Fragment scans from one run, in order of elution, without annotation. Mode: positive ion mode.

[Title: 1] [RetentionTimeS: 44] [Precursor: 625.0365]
(477.9889,5)
(540.0082,12)
(558.0164,3)
(622.0287,100)
(623.0312,18)

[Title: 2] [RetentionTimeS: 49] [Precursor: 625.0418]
(477.9914,5)
(540.0068,12)
(558.0186,4)
(622.0291,100)
(623.0319,19)

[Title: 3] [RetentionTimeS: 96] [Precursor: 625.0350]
(477.9919,4)
(540.0068,12)
(558.0183,4)
(622.0291,100)
(623.0316,19)

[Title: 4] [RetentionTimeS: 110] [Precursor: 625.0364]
(477.9913,6)
(540.0068,12)
(558.0161,4)
(622.0287,100)
(623.0320,21)

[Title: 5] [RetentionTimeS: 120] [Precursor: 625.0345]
(393.9724,3)
(477.9895,5)
(540.0076,12)
(558.0176,4)
(622.0290,100)
(623.0320,19)

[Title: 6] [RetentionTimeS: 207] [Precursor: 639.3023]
(140.0719,6)
(148.0772,8)
(164.0729,12)
(166.0876,24)
(261.1273,4)
(287.1385,10)
(289.1570,4)
(307.1686,10)
(311.1414,41)
(312.1452,15)
(313.1224,8)
(313.1554,15)
(314.1593,6)
(337.1198,18)
(338.1219,12)
(339.1360,20)
(357.1435,5)
(385.1451,8)
(452.2188,100)
(453.2266,19)
(454.2245,7)
(478.2008,30)
(479.2036,12)
(480.2094,7)
(593.2977,12)
(619.2783,16)
(620.2822,8)
(637.2892,5)

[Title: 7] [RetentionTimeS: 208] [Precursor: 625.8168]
(477.9925,5)
(478.9973,5)
(540.0077,10)
(541.0134,8)
(558.0200,3)
(622.0281,45)
(623.0314,100)
(624.0373,18)

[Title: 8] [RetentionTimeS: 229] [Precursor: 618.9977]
(159.1148,5)
(204.9757,4)
(269.9374,5)
(287.9519,3)
(289.9461,5)
(290.9275,4)
(331.9570,10)
(333.9539,5)
(351.9620,5)
(352.9471,3)
(353.9583,4)
(393.9742,18)
(395.9706,3)
(413.9749,11)
(415.9744,14)
(455.9889,19)
(457.9825,4)
(475.9953,19)
(477.9900,35)
(540.0068,100)
(541.0107,7)
(558.0162,31)
(602.0214,3)

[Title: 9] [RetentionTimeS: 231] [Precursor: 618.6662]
(125.9929,5)
(245.9401,4)
(274.9358,3)
(289.9450,4)
(290.9359,4)
(291.9392,5)
(309.9544,6)
(311.9478,6)
(331.9589,11)
(351.9611,8)
(353.9591,6)
(373.9687,5)
(393.9757,23)
(395.9676,7)
(411.9837,3)
(413.9779,16)
(414.9692,3)
(415.9749,16)
(433.9890,3)
(455.9893,19)
(457.9868,6)
(475.9945,24)
(477.9891,39)
(478.9800,3)
(540.0068,100)
(541.0131,10)
(558.0161,34)
(559.0199,4)

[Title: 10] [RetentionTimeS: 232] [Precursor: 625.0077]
(477.9899,4)
(540.0068,11)
(558.0156,4)
(622.0289,100)
(623.0325,19)

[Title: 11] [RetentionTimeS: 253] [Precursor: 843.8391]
(86.0976,5)
(142.0639,5)
(159.0936,29)
(171.1147,18)
(199.1081,8)
(203.0825,15)
(327.1683,7)
(422.2376,6)
(507.2575,8)
(575.3145,5)
(686.2613,8)
(686.7449,6)
(733.4304,8)
(733.9900,6)
(734.1730,100)
(734.4032,5)
(735.1786,38)
(736.1757,11)
(737.1677,5)
(742.7917,7)
(743.8083,6)
(751.4326,11)
(773.4179,18)
(774.4309,8)

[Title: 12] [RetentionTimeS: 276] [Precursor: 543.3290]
(525.2873,4)
(541.3011,6)
(543.3295,100)

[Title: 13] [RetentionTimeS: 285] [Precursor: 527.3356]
(119.0863,10)
(143.0839,7)
(145.1023,11)
(147.1174,14)
(159.1173,15)
(173.1329,10)
(175.1507,13)
(185.1359,10)
(187.1508,16)
(191.1472,8)
(199.1495,11)
(201.1670,7)
(211.1538,11)
(213.1683,11)
(217.1620,11)
(219.1719,5)
(221.1577,13)
(231.1765,8)
(233.1541,11)
(433.3140,13)
(434.3148,8)
(439.3264,7)
(451.3199,7)
(452.3279,11)
(465.3318,8)
(469.3341,18)
(509.3225,10)
(527.3344,100)

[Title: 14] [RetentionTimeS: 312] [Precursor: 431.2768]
(429.2631,18)
(431.2777,100)

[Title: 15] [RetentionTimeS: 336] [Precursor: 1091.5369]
(354.2108,5)
(507.1274,11)
(1091.5339,100)

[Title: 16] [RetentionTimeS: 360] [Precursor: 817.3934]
(99.0055,5)
(203.0168,18)
(241.0359,8)
(359.0241,5)
(361.0391,100)
(362.0435,16)
(363.0459,6)
(377.0363,6)
(379.0504,5)
(815.3854,30)
(817.3981,73)

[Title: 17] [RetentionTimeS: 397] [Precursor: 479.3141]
(479.3148,100)

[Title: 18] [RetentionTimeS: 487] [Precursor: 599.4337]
(319.1944,58)
(320.1964,12)
(337.2059,100)
(338.2097,23)
(355.2214,9)

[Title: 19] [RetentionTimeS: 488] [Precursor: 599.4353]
(319.1952,53)
(320.2004,13)
(321.2037,3)
(337.2060,100)
(338.2095,20)
(355.2184,8)

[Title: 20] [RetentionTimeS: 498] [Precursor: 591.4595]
(321.2384,19)
(505.2325,21)
(533.2643,76)
(534.2599,31)
(591.4580,100)

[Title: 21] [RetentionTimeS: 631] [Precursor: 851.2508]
(149.0513,5)
(167.0543,4)
(223.0665,27)
(225.0447,4)
(281.0504,15)
(282.0551,6)
(285.0108,10)
(297.0843,4)
(299.0591,18)
(303.0216,4)
(341.0273,17)
(342.0317,5)
(355.0725,100)
(356.0699,28)
(357.0677,19)
(358.0665,5)
(359.0310,31)
(360.0295,5)
(361.0245,8)
(371.1023,31)
(372.0991,16)
(415.0317,6)
(416.0377,5)
(429.0929,20)
(430.0912,5)
(431.0883,5)
(445.1109,7)
(446.1164,4)

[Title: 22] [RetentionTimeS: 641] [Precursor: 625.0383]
(477.9911,4)
(540.0067,11)
(558.0171,4)
(622.0289,100)
(623.0320,19)

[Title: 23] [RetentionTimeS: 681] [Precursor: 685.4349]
(559.5201,1)
(685.4345,100)

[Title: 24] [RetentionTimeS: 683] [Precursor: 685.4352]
(559.5154,1)
(685.4357,100)

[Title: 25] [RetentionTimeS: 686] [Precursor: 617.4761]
(455.9813,4)
(475.9920,4)
(477.9973,13)
(540.0070,31)
(558.0219,10)
(559.5178,100)
(560.5214,21)
(561.5215,9)
(615.5757,6)

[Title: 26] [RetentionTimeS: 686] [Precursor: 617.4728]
(292.9245,5)
(329.9605,5)
(331.9555,6)
(415.9761,8)
(455.9893,8)
(477.9903,9)
(540.0054,29)
(558.0215,11)
(559.5193,100)
(560.5195,47)
(561.5210,8)
(615.5744,7)

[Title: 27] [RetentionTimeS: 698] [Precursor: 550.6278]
(90.9785,8)
(550.6301,100)

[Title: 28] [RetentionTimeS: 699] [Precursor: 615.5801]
(615.5806,100)

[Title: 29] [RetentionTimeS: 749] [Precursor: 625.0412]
(477.9904,4)
(540.0073,12)
(558.0181,4)
(622.0289,100)
(623.0319,19)

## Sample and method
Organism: Mus musculus
Instrument: maXis
Preparation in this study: Extraction with 50% MeOH containing sulfamethazine, resuspended in 50% MeOH; C18 reversed-phase UHPLC, Bruker maXis Impact, positive mode LC-MS/MS.
Treatment: DREADD stimulation
Method: C18 UHPLC maXis positive
Time: pre-injection day 1
Latitude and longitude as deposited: 34.15 N, 118.14 W
Material: fecal pellet
Genotype: TH-Cre
Extract: 50% methanol
Dataset: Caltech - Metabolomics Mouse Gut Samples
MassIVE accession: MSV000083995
